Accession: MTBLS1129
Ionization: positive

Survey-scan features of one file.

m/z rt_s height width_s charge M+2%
385.901 636 9.5e3 1 - -
383.789 636 9.3e3 2 2 -
476.315 636 8.6e3 2 - -
797.624 636 8.4e3 2 - -
425.283 636 8.3e3 2 - -
759.056 636 8.3e3 2 - -
490.812 636 8.1e3 3 - -
394.747 636 7.8e3 2 - -
426.316 636 7.7e3 2 - -
794.072 636 7.6e3 2 - -
361.271 636 7.6e3 1 - -
692.559 636 7.5e3 2 - -
385.276 636 7.1e3 2 - -
336.220 636 6.8e3 1 - -
701.539 636 6.7e3 1 - -
362.757 636 6.7e3 2 - -
723.050 636 6.4e3 1 - -
360.843 636 6.2e3 3 - -
806.084 636 6.1e3 2 - -
805.063 636 5.8e3 2 - -
820.610 636 5.8e3 2 - -
736.588 636 5.6e3 2 - -
800.634 636 5.6e3 1 - -
773.064 636 4.9e3 1 - -
291.888 636 4.5e3 2 - -
464.348 636 4.1e3 2 - -
758.035 636 3.7e3 2 - -
788.046 636 3.5e3 2 - -
343.284 637 2.0e4 2 2 -
716.517 637 1.9e4 2 - -
702.547 637 1.8e4 2 - -
707.537 637 1.7e4 3 - -
380.267 637 1.7e4 2 2 -
627.532 637 1.6e4 3 1 23
577.519 637 1.5e4 3 1 -
601.519 637 1.3e4 3 1 -
381.741 637 1.0e4 3 2 -
331.843 637 8.0e3 11 - -
410.763 637 7.6e3 2 - -
395.757 637 7.2e3 3 - -
422.230 637 6.7e3 2 - -
405.786 637 6.7e3 2 2 -
401.265 637 6.3e3 2 2 -
377.739 637 5.1e3 2 - -
625.517 637 4.7e3 3 - -
549.486 637 4.4e3 3 - -
674.510 637 4.1e3 2 - -
450.734 637 3.8e3 3 - -
611.538 637 3.5e3 2 - -
945.489 637 3.3e3 1 - -
369.745 637 3.2e3 2 - -
401.871 637 3.2e3 10 - -
801.682 637 2.6e3 1 - -
421.226 637 1.1e4 3 - -
472.733 637 1.1e4 3 2 -
100.957 637 1.1e4 4 - -
242.913 637 9.1e3 5 - -
143.978 637 7.9e3 2 - -
364.256 637 7.1e3 3 - -
393.741 637 6.6e3 3 2 -
370.748 637 6.1e3 2 - -
860.506 637 6.0e3 2 - -
417.847 637 3.4e3 8 - -
463.258 637 3.2e3 2 - -
202.895 637 2.9e3 18 - -
859.505 637 2.4e3 2 - -
406.749 637 1.1e4 2 2 -
420.764 637 1.1e4 3 - -
335.165 637 1.0e4 3 - -
289.888 637 9.4e3 3 - -
379.753 637 8.8e3 2 - -
378.210 637 6.7e3 2 - -
370.244 637 5.6e3 3 - -
480.725 637 4.6e3 3 - -
419.756 637 4.5e3 2 2 -
486.247 637 3.6e3 2 - -
359.166 637 2.9e3 2 - -
376.827 637 2.8e3 4 - -
432.282 637 2.7e3 2 - -
369.350 638 1.3e4 4 1 -
246.861 638 1.0e4 4 - -
167.986 638 7.5e3 4 - -
471.721 638 6.7e3 3 - -
943.402 638 6.3e3 2 1 -
155.974 638 5.5e3 6 - -
481.228 638 4.7e3 3 - -
263.888 638 4.6e3 2 - -
466.716 638 3.7e3 3 2 -
286.892 638 3.7e3 3 - -
306.891 638 3.7e3 5 - -
189.113 638 3.6e3 4 - -
388.255 638 3.5e3 3 - -
300.893 638 3.4e3 3 - -
482.831 638 2.9e3 7 - -
94.966 638 2.8e3 4 - -
434.303 638 2.4e3 2 - -
124.957 638 1.3e4 5 - -
953.427 638 7.5e3 2 - -
231.898 638 5.9e3 4 - -
500.840 638 5.7e3 8 - -
243.922 638 4.3e3 14 - -
971.420 638 4.2e3 1 - -
979.443 638 4.0e3 2 - -
480.226 638 3.7e3 2 - -
969.410 638 3.7e3 1 - -
213.888 638 3.5e3 3 - -
479.722 638 3.4e3 3 - -
951.419 638 3.4e3 3 - -
220.862 638 2.8e3 4 - -
359.818 638 2.5e3 4 - -
284.924 638 2.4e3 4 - -
241.884 638 2.0e4 3 - -
138.994 638 1.8e4 4 - -
90.507 638 1.8e4 6 - -
247.167 638 1.4e4 5 1 -
277.856 638 1.3e4 3 - -
133.927 638 1.2e4 3 - -
261.891 638 1.2e4 6 - -
127.968 638 8.6e3 4 - -
225.911 638 6.8e3 4 - -
279.859 638 6.8e3 3 - -
186.955 638 5.8e3 7 - -
135.991 638 5.5e3 4 - -
108.961 638 5.3e3 6 - -
254.915 638 5.3e3 3 - -
272.919 638 5.1e3 3 - -
294.866 638 5.1e3 4 - -
231.141 638 4.8e3 2 - -
295.868 638 3.3e3 3 - -
541.866 638 3.1e3 6 - -
525.855 638 3.0e3 6 - -
304.888 638 3.0e3 2 - -
100.511 638 2.8e3 6 - -
238.943 638 2.7e3 4 - -
484.831 638 2.6e3 5 - -
126.970 639 1.3e4 5 - -
278.894 639 8.4e3 7 - -
303.883 639 8.2e3 6 - -
91.504 639 7.8e3 6 - -
163.097 639 6.0e3 11 - -
363.788 639 5.5e3 8 - -
245.914 639 4.2e3 7 - -
296.859 639 3.7e3 3 - -
117.959 639 3.4e3 7 - -
229.142 639 2.4e3 7 - -
486.821 639 1.4e4 7 1 15
68.994 639 1.3e4 12 - -
125.082 639 9.1e3 7 - -
504.832 639 8.0e3 8 1 -
99.513 639 6.3e3 6 - -
149.956 639 5.8e3 7 - -
527.848 639 5.6e3 6 - -
156.987 639 4.9e3 7 - -
223.990 639 3.9e3 2 - -
195.992 639 3.6e3 9 - -
154.003 639 3.3e3 19 - -
147.971 639 3.0e3 6 - -
280.887 639 2.7e3 3 - -
252.971 639 2.6e3 3 - -
204.968 639 2.5e3 8 - -
293.856 639 2.3e3 3 - -
276.895 639 1.9e4 21 - -
98.512 639 1.1e4 15 - -
165.113 639 6.0e3 5 - -
136.463 639 5.5e3 8 - -
90.008 639 5.5e3 13 - -
149.081 639 4.2e3 7 - -
184.985 639 3.9e3 5 - -
72.938 639 3.3e3 22 - -
69.994 639 2.3e3 3 - -
88.509 640 2.8e3 13 - -
247.894 640 1.6e4 6 - -
115.978 640 1.3e4 12 - -
262.919 640 3.1e3 6 - -
376.820 640 2.6e3 3 - -
81.521 640 1.7e4 8 - -
288.920 640 9.7e3 11 - -
82.014 640 3.9e3 19 - -
73.531 640 2.8e3 10 - -
275.888 641 1.4e4 8 - -
61.008 641 5.5e3 8 - -
304.893 641 2.8e3 24 - -
167.549 641 2.6e3 19 - -
118.121 641 1.9e4 11 1 -
392.815 641 1.2e4 8 - -
256.941 641 5.3e3 9 - -
388.843 641 3.4e3 15 - -
227.945 641 2.3e3 5 - -
112.956 642 1.4e4 13 - -
176.971 642 1.1e4 18 - -
244.946 642 4.6e3 11 - -
215.924 642 4.4e3 3 - -
282.903 642 3.6e3 6 - -
239.966 642 1.3e4 7 - -
372.869 642 3.4e3 11 1 30
365.828 642 2.8e3 16 - -
477.774 642 2.5e3 5 - -
233.965 642 2.3e3 9 - -
347.817 642 1.8e4 14 - -
325.870 642 2.9e3 12 - -
